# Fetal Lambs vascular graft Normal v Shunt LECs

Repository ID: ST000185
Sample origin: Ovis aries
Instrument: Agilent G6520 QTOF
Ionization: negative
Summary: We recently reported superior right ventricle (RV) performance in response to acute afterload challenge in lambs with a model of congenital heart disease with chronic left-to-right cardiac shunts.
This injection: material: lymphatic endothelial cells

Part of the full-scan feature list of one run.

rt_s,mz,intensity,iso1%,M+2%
881,866.005,2.3e3,-,-
886,254.901,1.7e3,-,-
895,433.294,1.6e3,-,-
900,232.924,4.9e3,-,-
905,292.890,2.2e3,-,-
906,306.074,1.6e3,-,-
911,179.009,1.9e3,-,-
912,255.233,6.4e3,-,-
915,244.966,1.9e3,-,-
920,242.966,2.8e3,-,-
922,244.967,1.9e3,-,-
929,309.101,1.9e3,-,-
930,272.883,2.0e3,-,-
935,996.010,2.3e3,-,-
935,143.107,1.8e3,-,-
935,706.994,1.7e3,24,-
935,605.996,1.7e3,-,-
936,122.968,1.6e3,-,-
937,194.906,4.3e3,-,-
940,283.263,3.9e3,26,-
943,258.919,1.8e3,-,-
949,187.097,2.2e3,-,-
950,433.293,2.0e3,-,-
952,240.969,4.9e3,-,-
952,983.995,3.0e3,-,-
953,258.917,1.8e3,-,-
953,171.138,1.7e3,-,-
954,115.003,7.1e3,-,-
954,117.019,3.5e3,-,-
954,236.989,3.1e3,-,-
955,133.014,2.5e4,5,-
955,152.045,1.9e3,-,-
962,182.997,2.6e3,-,-
966,384.967,2.5e3,-,-
967,171.007,1.2e4,-,-
967,229.012,7.3e3,-,-
967,249.016,5.4e3,-,-
967,326.961,4.8e3,-,-
968,248.972,5.0e3,-,-
968,420.997,2.7e3,-,-
